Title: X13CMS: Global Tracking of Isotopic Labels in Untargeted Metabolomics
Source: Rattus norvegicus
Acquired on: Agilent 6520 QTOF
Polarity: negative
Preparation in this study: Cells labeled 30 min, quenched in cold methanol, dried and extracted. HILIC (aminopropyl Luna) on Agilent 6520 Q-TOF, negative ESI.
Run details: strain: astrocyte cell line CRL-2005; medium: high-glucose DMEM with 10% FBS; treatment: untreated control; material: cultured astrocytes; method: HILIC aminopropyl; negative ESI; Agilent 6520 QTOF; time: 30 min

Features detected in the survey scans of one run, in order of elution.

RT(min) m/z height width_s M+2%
14.58 732.474 6.4e3 13 -
14.60 347.084 2.7e3 41 -
14.60 229.134 2.6e3 33 -
14.61 331.104 2.9e3 11 -
14.63 207.008 5.0e3 27 -
14.63 388.126 4.4e3 47 -
14.63 52.981 3.8e3 83 -
14.63 279.084 3.2e3 22 -
14.63 371.059 3.1e3 23 -
14.65 108.901 4.1e3 58 -
14.65 198.088 3.1e3 17 -
14.65 330.078 3.1e3 35 -
14.66 209.004 3.7e3 24 -
14.66 304.060 3.6e3 43 -
14.68 333.092 1.0e4 173 -
14.68 130.957 9.0e3 61 -
14.68 288.066 5.1e3 37 -
14.68 152.023 3.7e3 25 -
14.68 274.051 3.5e3 36 -
14.68 262.057 3.0e3 38 -
14.68 277.039 2.8e3 6 -
14.68 110.898 2.8e3 63 -
14.68 187.105 2.7e3 22 -
14.69 263.053 8.3e3 43 -
14.69 150.032 3.2e3 25 -
14.69 291.958 2.9e3 15 -
14.71 228.043 3.8e3 68 -
14.71 349.915 3.4e3 6 -
14.72 132.953 4.2e3 54 -
14.72 144.065 2.7e3 32 -
14.72 351.914 2.5e3 5 -
14.74 525.787 2.9e3 7 -
14.74 74.941 2.7e3 28 -
14.74 99.004 2.7e3 12 -
14.74 523.791 2.7e3 7 -
14.74 583.746 2.5e3 6 -
14.76 875.528 2.8e3 8 -
14.77 208.932 1.0e4 8 61
14.77 72.943 5.8e3 23 -
14.77 128.999 3.2e3 12 -
14.77 330.997 2.5e3 11 -
14.77 873.530 2.5e3 7 -
14.82 70.946 4.2e3 13 -
14.82 319.238 3.6e3 48 -
14.83 142.972 4.6e3 11 -
14.83 531.607 4.5e3 11 -
14.83 291.207 4.4e3 45 -
14.85 475.181 1.2e4 10 -
14.85 530.609 3.8e3 10 -
14.85 497.673 3.2e3 12 -
14.85 646.045 2.5e3 9 -
14.86 382.718 1.1e4 14 -
14.86 469.162 3.2e3 8 -
14.86 814.481 2.6e3 11 -
14.86 673.541 2.5e3 11 -
14.86 785.989 2.5e3 10 -
14.88 561.586 8.9e3 12 -
14.88 556.594 6.9e3 14 -
14.88 532.607 4.8e3 11 -
14.88 140.975 4.8e3 11 -
14.88 587.571 3.8e3 11 -
14.88 332.748 3.4e3 14 -
14.88 647.045 2.9e3 10 -
14.88 791.945 2.7e3 9 -
14.88 813.485 2.7e3 7 -
14.88 450.663 2.6e3 13 -
14.88 1128.323 2.6e3 8 -
14.88 958.894 2.6e3 9 -
14.90 388.709 1.3e4 14 -
14.90 589.567 1.2e4 12 -
14.90 622.539 1.1e4 13 36
14.90 498.635 1.1e4 14 -
14.90 787.470 9.2e3 12 -
14.90 786.503 5.7e3 12 -
14.90 788.474 5.2e3 8 -
14.90 87.973 4.9e3 11 -
14.90 675.514 4.7e3 10 -
14.90 881.444 3.5e3 10 -
14.90 589.661 3.4e3 13 -
14.90 89.969 3.1e3 11 -
14.90 825.414 3.1e3 10 -
14.90 117.054 3.0e3 14 -
14.90 195.975 3.0e3 10 -
14.90 651.611 2.7e3 11 -
14.90 1032.244 2.7e3 9 -
14.90 861.472 2.5e3 8 -
14.90 790.948 2.5e3 8 -
14.90 1126.820 2.4e3 9 -
14.91 590.565 1.3e4 11 -
14.91 440.676 1.3e4 14 -
14.91 591.563 1.1e4 12 -
14.91 448.665 1.1e4 13 -
14.91 784.507 6.4e3 12 -
14.91 167.988 5.5e3 8 -
14.91 508.621 5.4e3 13 -
14.91 390.707 4.5e3 13 -
14.91 649.614 4.1e3 10 -
14.91 682.496 4.1e3 12 -
14.91 591.660 3.9e3 6 -
14.91 850.385 3.8e3 11 -
